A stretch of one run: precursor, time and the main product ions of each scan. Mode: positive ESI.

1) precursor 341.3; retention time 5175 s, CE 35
peak;Product m/z;I
1;247.3;2
2;307.3;7
3;325.2;100

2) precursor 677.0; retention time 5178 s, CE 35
peak;Product m/z;I
1;273.1;33
2;395.0;43
3;552.1;35
4;557.4;42
5;590.2;35
6;609.1;34
7;641.4;53
8;646.0;35
9;658.3;100
10;659.7;92

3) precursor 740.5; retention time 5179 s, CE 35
peak;Product m/z;I
1;599.5;100
2;723.3;2

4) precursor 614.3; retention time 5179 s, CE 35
peak;Product m/z;I
1;268.1;17
2;391.4;15
3;414.5;31
4;456.6;19
5;482.4;17
6;555.4;18
7;568.3;56
8;571.7;15
9;595.6;28
10;596.7;100

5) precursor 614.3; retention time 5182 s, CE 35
peak;Product m/z;I
1;327.3;21
2;398.4;24
3;430.1;38
4;440.6;24
5;454.4;28
6;554.6;27
7;582.6;35
8;595.7;100
9;596.6;45
10;597.4;42

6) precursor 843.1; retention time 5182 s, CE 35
peak;Product m/z;I
1;339.2;35
2;441.3;50
3;461.2;33
4;621.4;38
5;658.6;53
6;695.3;41
7;726.6;35
8;772.5;26
9;784.7;40
10;824.6;100

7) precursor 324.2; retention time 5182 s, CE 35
peak;Product m/z;I
1;212.0;3
2;268.2;100
3;292.1;2
4;294.1;42
5;295.1;4
6;306.1;6
7;309.1;22
8;310.2;2

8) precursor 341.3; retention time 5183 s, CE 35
peak;Product m/z;I
1;123.0;2
2;247.2;2
3;249.2;3
4;301.2;4
5;307.3;8
6;325.2;100

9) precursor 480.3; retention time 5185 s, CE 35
peak;Product m/z;I
1;339.4;81
2;419.2;10
3;462.2;100

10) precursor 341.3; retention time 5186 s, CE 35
peak;Product m/z;I
1;121.0;5
2;135.0;5
3;173.0;3
4;183.0;2
5;187.1;3
6;245.2;4
7;247.2;7
8;299.3;2
9;305.3;3
10;323.2;100

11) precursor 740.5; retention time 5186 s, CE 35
peak;Product m/z;I
1;599.5;100

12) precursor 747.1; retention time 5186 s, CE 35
peak;Product m/z;I
1;353.5;23
2;451.4;28
3;521.3;24
4;555.2;24
5;587.5;24
6;715.4;39
7;724.1;59
8;728.1;100
9;729.4;40
10;732.5;33

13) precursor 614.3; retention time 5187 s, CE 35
peak;Product m/z;I
1;237.1;40
2;274.1;30
3;299.2;24
4;535.4;27
5;555.3;30
6;567.8;25
7;568.7;36
8;579.3;36
9;596.1;100
10;597.1;61

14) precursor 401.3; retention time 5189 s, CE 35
peak;Product m/z;I
1;126.9;5
2;151.0;6
3;237.2;4
4;239.1;23
5;311.2;6
6;317.3;4
7;335.2;100
8;355.4;3
9;365.0;5
10;383.3;13

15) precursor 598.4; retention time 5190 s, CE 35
peak;Product m/z;I
1;203.3;4
2;335.1;15
3;351.2;3
4;390.5;2
5;401.2;100
6;489.1;3
7;526.1;4
8;563.0;9
9;580.3;8
10;581.2;3

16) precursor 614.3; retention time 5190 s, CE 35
peak;Product m/z;I
1;336.4;35
2;361.1;29
3;371.1;31
4;465.5;36
5;496.6;40
6;569.3;36
7;570.5;29
8;583.6;40
9;596.1;100
10;597.4;83

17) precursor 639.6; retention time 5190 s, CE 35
peak;Product m/z;I
1;369.2;32
2;371.3;38
3;387.2;34
4;389.3;78
5;406.7;31
6;407.4;27
7;565.4;40
8;579.4;31
9;611.2;26
10;621.4;100

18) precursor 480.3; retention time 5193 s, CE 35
peak;Product m/z;I
1;337.3;2
2;339.3;94
3;379.2;2
4;419.3;7
5;422.6;2
6;444.7;3
7;462.2;100

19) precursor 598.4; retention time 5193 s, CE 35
peak;Product m/z;I
1;335.2;4
2;401.1;100
3;496.6;3
4;563.2;3
5;580.9;7

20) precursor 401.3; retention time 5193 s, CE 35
peak;Product m/z;I
1;127.0;6
2;150.9;6
3;237.3;5
4;239.1;22
5;335.1;100
6;364.9;2
7;383.2;15

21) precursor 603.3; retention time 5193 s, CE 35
peak;Product m/z;I
1;319.4;3
2;338.9;3
3;423.4;100
4;441.3;66
5;505.4;3
6;529.2;3
7;543.6;3
8;545.5;3
9;585.4;17
10;586.3;5

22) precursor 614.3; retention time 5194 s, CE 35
peak;Product m/z;I
1;309.2;39
2;323.3;57
3;341.4;45
4;524.8;39
5;564.7;48
6;565.6;35
7;568.0;83
8;582.8;39
9;595.3;100
10;596.6;87

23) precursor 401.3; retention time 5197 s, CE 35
peak;Product m/z;I
1;126.9;10
2;150.9;10
3;237.2;10
4;239.1;43
5;334.8;75
6;335.4;100
7;365.0;6
8;382.6;8
9;383.3;20
10;384.8;6

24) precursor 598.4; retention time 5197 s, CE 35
peak;Product m/z;I
1;335.1;4
2;365.2;3
3;401.1;100
4;554.4;2
5;563.0;2
6;580.3;6
7;581.2;2

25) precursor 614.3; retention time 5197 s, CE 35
peak;Product m/z;I
1;253.0;28
2;371.1;40
3;391.4;22
4;392.3;18
5;467.3;22
6;500.6;25
7;568.1;25
8;573.3;20
9;596.1;100
10;597.2;60

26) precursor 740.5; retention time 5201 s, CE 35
peak;Product m/z;I
1;599.5;100
2;722.3;2

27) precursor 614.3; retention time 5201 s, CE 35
peak;Product m/z;I
1;488.3;42
2;537.7;49
3;546.9;52
4;568.7;33
5;577.4;34
6;583.1;44
7;590.6;48
8;595.7;82
9;596.8;100
10;597.4;44

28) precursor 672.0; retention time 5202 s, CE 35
peak;Product m/z;I
1;381.2;20
2;589.9;16
3;597.2;20
4;605.0;14
5;626.0;14
6;635.2;100
7;636.5;16
8;638.5;16
9;653.3;68
10;654.0;24

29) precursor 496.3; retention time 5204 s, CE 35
peak;Product m/z;I
1;184.0;100
2;477.8;5
3;478.4;72

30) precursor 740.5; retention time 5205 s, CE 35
peak;Product m/z;I
1;599.5;100
2;717.8;2
3;722.5;2

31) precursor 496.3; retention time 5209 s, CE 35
peak;Product m/z;I
1;184.0;100
2;478.4;55

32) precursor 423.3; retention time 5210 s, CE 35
peak;Product m/z;I
1;259.2;14
2;261.2;16
3;357.2;19
4;365.1;16
5;369.4;17
6;370.4;20
7;387.4;26
8;388.4;37
9;405.3;100
10;406.3;37

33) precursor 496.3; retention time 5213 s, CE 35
peak;Product m/z;I
1;184.0;100
2;478.4;68

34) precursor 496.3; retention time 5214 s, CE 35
peak;Product m/z;I
1;184.0;100
2;185.1;24
3;409.5;2
4;478.5;15
5;479.4;65
6;480.3;2

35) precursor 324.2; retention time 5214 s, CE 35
peak;Product m/z;I
1;212.0;4
2;268.1;100
3;306.2;2

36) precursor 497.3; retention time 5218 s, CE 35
peak;Product m/z;I
1;184.0;100
2;185.0;24
3;379.1;2
4;437.5;2
5;478.4;14
6;479.5;64

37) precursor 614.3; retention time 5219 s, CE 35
peak;Product m/z;I
1;306.8;51
2;319.3;34
3;400.7;33
4;467.0;45
5;500.4;32
6;542.3;36
7;561.1;32
8;578.4;38
9;596.7;100
10;597.5;36

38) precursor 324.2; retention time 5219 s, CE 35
peak;Product m/z;I
1;212.0;4
2;268.1;100

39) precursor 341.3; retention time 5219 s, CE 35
peak;Product m/z;I
1;108.9;3
2;123.1;3
3;247.3;2
4;301.3;4
5;307.3;7
6;325.2;100

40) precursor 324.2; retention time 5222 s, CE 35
peak;Product m/z;I
1;212.1;3
2;268.1;100
3;306.2;3

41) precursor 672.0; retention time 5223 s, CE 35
peak;Product m/z;I
1;307.1;17
2;510.8;14
3;538.2;15
4;551.0;21
5;582.5;14
6;626.4;19
7;653.3;100
8;654.0;15
9;654.9;20
10;657.4;15

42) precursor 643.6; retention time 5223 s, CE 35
peak;Product m/z;I
1;356.4;20
2;423.7;19
3;435.4;29
4;475.7;21
5;555.6;16
6;562.6;18
7;597.5;20
8;607.2;21
9;625.4;100
10;626.2;28

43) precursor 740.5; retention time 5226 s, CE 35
peak;Product m/z;I
1;599.5;100
2;721.9;3
3;722.8;2

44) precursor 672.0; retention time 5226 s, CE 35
peak;Product m/z;I
1;441.3;40
2;453.2;33
3;551.6;28
4;567.5;48
5;578.3;25
6;598.4;29
7;613.7;25
8;625.7;25
9;653.4;100
10;654.2;33

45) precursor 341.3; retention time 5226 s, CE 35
peak;Product m/z;I
1;123.0;3
2;247.3;3
3;297.0;3
4;301.3;2
5;307.3;8
6;325.2;100

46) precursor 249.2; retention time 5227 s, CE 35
peak;Product m/z;I
1;94.9;5
2;114.9;28
3;116.9;12
4;165.1;5
5;173.0;100
6;175.1;11
7;189.1;6
8;193.0;5
9;203.1;5
10;231.0;24

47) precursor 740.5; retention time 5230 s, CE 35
peak;Product m/z;I
1;599.5;100
2;722.3;5

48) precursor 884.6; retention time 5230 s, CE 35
peak;Product m/z;I
1;265.2;5
2;303.2;4
3;309.0;5
4;377.5;3
5;441.1;11
6;555.5;3
7;760.7;3
8;866.5;9
9;867.4;100
10;868.5;3

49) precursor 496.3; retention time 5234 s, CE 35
peak;Product m/z;I
1;184.0;100
2;478.4;59

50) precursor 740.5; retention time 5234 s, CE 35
peak;Product m/z;I
1;599.4;100
2;722.4;3
3;723.2;2

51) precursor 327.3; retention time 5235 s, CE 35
peak;Product m/z;I
1;129.0;2
2;144.0;4
3;213.3;5
4;214.1;6
5;228.1;3
6;250.3;7
7;282.4;7
8;292.3;6
9;310.2;100
10;311.2;3

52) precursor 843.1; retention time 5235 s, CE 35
peak;Product m/z;I
1;387.2;85
2;436.3;72
3;507.6;77
4;533.5;85
5;695.0;87
6;747.1;86
7;769.5;100
8;797.1;83
9;824.8;73
10;843.4;59

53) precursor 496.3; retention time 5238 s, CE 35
peak;Product m/z;I
1;184.0;100
2;478.4;61

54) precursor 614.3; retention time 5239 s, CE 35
peak;Product m/z;I
1;253.2;45
2;309.6;43
3;326.9;64
4;437.2;45
5;554.6;36
6;568.6;54
7;595.8;68
8;596.5;100
9;597.4;48
10;604.8;46

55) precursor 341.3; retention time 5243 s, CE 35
peak;Product m/z;I
1;120.9;4
2;135.1;3
3;149.1;2
4;173.0;3
5;183.0;3
6;247.3;5
7;299.2;3
8;305.2;5
9;313.3;2
10;323.3;100

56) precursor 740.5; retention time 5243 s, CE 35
peak;Product m/z;I
1;599.5;100
2;722.2;6

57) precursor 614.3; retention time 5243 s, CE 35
peak;Product m/z;I
1;341.5;43
2;393.3;41
3;568.5;79
4;578.2;40
5;579.0;38
6;583.1;45
7;585.5;60
8;595.8;100
9;596.6;100
10;597.2;94

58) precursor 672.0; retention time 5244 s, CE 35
peak;Product m/z;I
1;237.3;29
2;265.3;25
3;404.5;28
4;483.5;69
5;600.6;26
6;612.8;29
7;625.2;33
8;636.0;25
9;653.3;100
10;654.3;47

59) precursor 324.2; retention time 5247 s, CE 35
peak;Product m/z;I
1;212.1;4
2;268.1;100
3;306.3;2

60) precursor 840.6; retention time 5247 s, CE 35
peak;Product m/z;I
1;265.0;4
2;277.3;7
3;321.3;4
4;397.1;5
5;441.2;7
6;603.4;4
7;711.5;4
8;779.5;7
9;822.7;12
10;823.4;100

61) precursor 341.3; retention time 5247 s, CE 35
peak;Product m/z;I
1;109.0;2
2;123.0;2
3;247.2;3
4;249.3;3
5;255.1;3
6;297.3;3
7;301.3;5
8;307.3;11
9;324.8;26
10;325.4;100

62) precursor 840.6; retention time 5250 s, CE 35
peak;Product m/z;I
1;277.2;7
2;321.0;4
3;352.9;3
4;408.9;4
5;455.2;3
6;556.3;3
7;583.1;3
8;779.6;6
9;822.5;18
10;823.4;100

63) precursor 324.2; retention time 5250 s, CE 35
peak;Product m/z;I
1;212.1;3
2;268.2;100

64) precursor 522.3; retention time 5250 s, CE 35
peak;Product m/z;I
1;184.0;6
2;188.8;4
3;245.2;8
4;263.3;10
5;323.7;8
6;337.4;58
7;417.2;4
8;434.3;5
9;459.1;4
10;504.1;100

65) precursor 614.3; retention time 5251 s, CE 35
peak;Product m/z;I
1;305.9;32
2;463.9;25
3;467.7;27
4;552.6;23
5;556.4;24
6;565.6;24
7;579.2;28
8;582.9;32
9;596.5;100
10;597.4;26

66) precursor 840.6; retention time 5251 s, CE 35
peak;Product m/z;I
1;309.1;5
2;321.0;5
3;353.1;5
4;397.2;4
5;442.5;4
6;541.0;5
7;603.2;8
8;735.5;6
9;823.4;100
10;824.4;61

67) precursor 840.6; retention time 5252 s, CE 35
peak;Product m/z;I
1;264.6;2
2;277.2;6
3;321.2;7
4;397.1;3
5;485.4;3
6;519.6;3
7;711.2;8
8;779.1;5
9;822.8;17
10;823.4;100

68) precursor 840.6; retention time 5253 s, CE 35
peak;Product m/z;I
1;277.2;7
2;278.3;4
3;309.1;6
4;321.0;6
5;441.2;6
6;711.3;6
7;735.5;5
8;779.3;10
9;823.3;100
10;824.4;47

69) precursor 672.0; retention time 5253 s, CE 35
peak;Product m/z;I
1;300.8;11
2;365.2;13
3;373.0;16
4;411.5;13
5;533.2;31
6;541.1;17
7;582.9;13
8;609.4;14
9;653.5;100
10;655.0;20

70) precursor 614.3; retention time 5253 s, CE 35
peak;Product m/z;I
1;350.4;41
2;393.3;44
3;440.2;58
4;526.2;43
5;578.0;34
6;579.3;54
7;582.4;39
8;595.6;100
9;596.5;60
10;597.3;61

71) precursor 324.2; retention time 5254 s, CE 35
peak;Product m/z;I
1;212.1;3
2;268.2;100
3;306.2;2

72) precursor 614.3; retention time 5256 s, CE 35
peak;Product m/z;I
1;253.8;25
2;283.2;23
3;426.2;29
4;525.3;24
5;555.1;22
6;564.9;33
7;572.2;26
8;579.1;46
9;596.3;67
10;597.3;100

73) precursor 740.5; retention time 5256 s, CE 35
peak;Product m/z;I
1;599.5;100
2;722.2;2

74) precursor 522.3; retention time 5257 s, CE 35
peak;Product m/z;I
1;154.9;3
2;245.4;5
3;263.3;15
4;337.3;54
5;417.2;10
6;463.7;4
7;479.6;3
8;503.6;12
9;504.3;100
10;505.7;4

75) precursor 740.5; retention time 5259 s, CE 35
peak;Product m/z;I
1;599.5;100
2;722.8;2

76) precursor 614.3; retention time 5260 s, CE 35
peak;Product m/z;I
1;184.1;40
2;289.2;24
3;405.7;33
4;504.4;26
5;529.4;25
6;573.0;50
7;595.8;75
8;596.5;86
9;597.5;100
10;605.3;29

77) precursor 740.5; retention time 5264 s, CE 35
peak;Product m/z;I
1;599.6;100

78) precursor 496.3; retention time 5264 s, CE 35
peak;Product m/z;I
1;184.0;72
2;257.3;2
3;478.4;100
4;479.4;2

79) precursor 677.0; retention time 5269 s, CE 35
peak;Product m/z;I
1;349.1;32
2;355.1;23
3;413.3;33
4;454.7;28
5;577.5;26
6;603.3;28
7;623.3;26
8;630.9;38
9;658.5;100
10;659.3;86

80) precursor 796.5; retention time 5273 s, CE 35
peak;Product m/z;I
1;277.2;14
2;309.2;4
3;321.2;6
4;455.4;6
5;497.1;5
6;509.3;5
7;543.4;4
8;667.1;8
9;779.3;100
10;780.3;88

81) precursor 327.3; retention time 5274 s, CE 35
peak;Product m/z;I
1;213.1;5
2;214.2;3
3;228.1;6
4;249.4;3
5;250.2;8
6;282.3;6
7;292.2;6
8;300.2;3
9;309.7;15
10;310.3;100

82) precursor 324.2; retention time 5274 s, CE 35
peak;Product m/z;I
1;212.0;4
2;268.1;100
3;306.3;2

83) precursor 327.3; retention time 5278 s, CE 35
peak;Product m/z;I
1;128.9;3
2;142.9;2
3;144.1;3
4;214.1;4
5;228.1;5
6;250.1;5
7;282.3;7
8;292.2;6
9;300.1;3
10;310.2;100

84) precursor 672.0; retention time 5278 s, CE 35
peak;Product m/z;I
1;327.5;16
2;379.3;12
3;417.4;15
4;525.2;12
5;567.4;22
6;613.0;15
7;636.0;19
8;653.6;100
9;654.6;46
10;663.0;15

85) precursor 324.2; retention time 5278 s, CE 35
peak;Product m/z;I
1;212.1;3
2;268.1;100
3;306.2;2

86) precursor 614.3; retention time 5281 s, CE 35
peak;Product m/z;I
1;265.2;41
2;307.4;42
3;488.8;78
4;568.6;45
5;569.5;39
6;573.1;75
7;578.6;82
8;579.3;50
9;596.3;100
10;597.2;91

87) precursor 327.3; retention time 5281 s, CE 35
peak;Product m/z;I
1;129.0;4
2;129.8;3
3;214.1;5
4;228.2;4
5;249.2;3
6;250.3;6
7;282.2;8
8;292.2;4
9;297.2;3
10;310.2;100

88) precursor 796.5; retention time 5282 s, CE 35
peak;Product m/z;I
1;265.2;5
2;277.2;14
3;278.2;4
4;308.9;5
5;321.0;9
6;565.2;5
7;667.3;9
8;778.7;8
9;779.4;100
10;780.4;76

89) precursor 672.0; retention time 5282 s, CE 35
peak;Product m/z;I
1;333.5;16
2;483.6;14
3;609.3;15
4;611.6;27
5;613.4;12
6;618.1;17
7;627.4;12
8;635.5;17
9;653.5;100
10;662.5;14

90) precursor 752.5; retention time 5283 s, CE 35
peak;Product m/z;I
1;277.3;7
2;309.1;6
3;321.1;6
4;623.2;10
5;647.3;7
6;691.1;7
7;716.4;6
8;733.4;7
9;734.9;43
10;735.5;100

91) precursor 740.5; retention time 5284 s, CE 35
peak;Product m/z;I
1;599.6;100
2;722.5;3

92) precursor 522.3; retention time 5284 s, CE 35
peak;Product m/z;I
1;245.4;5
2;263.2;12
3;283.3;5
4;337.3;54
5;408.4;4
6;417.1;12
7;433.3;6
8;463.5;8
9;503.7;19
10;504.3;100

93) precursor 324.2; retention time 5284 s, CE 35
peak;Product m/z;I
1;212.1;4
2;268.1;100
3;306.0;2

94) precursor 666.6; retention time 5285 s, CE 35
peak;Product m/z;I
1;311.2;19
2;393.8;17
3;424.2;17
4;465.2;18
5;475.4;23
6;568.3;16
7;620.3;22
8;627.9;30
9;648.2;100
10;649.1;46

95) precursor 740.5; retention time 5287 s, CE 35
peak;Product m/z;I
1;599.5;100
2;694.2;3
3;722.4;3

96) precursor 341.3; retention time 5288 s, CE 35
peak;Product m/z;I
1;123.1;2
2;247.2;4
3;249.2;3
4;255.2;2
5;297.0;3
6;301.2;5
7;307.3;11
8;324.7;18
9;325.4;100

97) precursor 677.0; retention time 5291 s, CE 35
peak;Product m/z;I
1;323.4;47
2;415.0;36
3;491.6;41
4;589.3;76
5;591.1;33
6;627.7;37
7;641.0;38
8;658.2;100
9;659.5;41
10;665.2;38

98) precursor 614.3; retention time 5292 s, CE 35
peak;Product m/z;I
1;380.9;23
2;484.4;37
3;542.0;24
4;555.6;46
5;556.6;28
6;567.8;38
7;579.1;44
8;595.9;58
9;596.6;59
10;597.2;100

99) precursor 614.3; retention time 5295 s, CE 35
peak;Product m/z;I
1;212.2;31
2;329.3;30
3;345.7;30
4;408.3;30
5;467.3;40
6;525.5;59
7;554.4;39
8;568.4;46
9;596.3;87
10;597.4;100

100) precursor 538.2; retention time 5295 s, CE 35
peak;Product m/z;I
1;281.4;73
2;282.4;58
3;299.4;31
4;417.6;16
5;420.7;26
6;491.6;21
7;507.3;24
8;519.5;36
9;520.3;100
10;521.3;21

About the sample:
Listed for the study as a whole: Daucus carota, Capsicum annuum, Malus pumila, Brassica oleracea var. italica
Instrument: LTQ-FT (Thermo Fisher Scientific)
Sample: isolate: KDRI2022_SE62_KP011; tissue: peeled fruit; organism: Citrus sinensis
Study: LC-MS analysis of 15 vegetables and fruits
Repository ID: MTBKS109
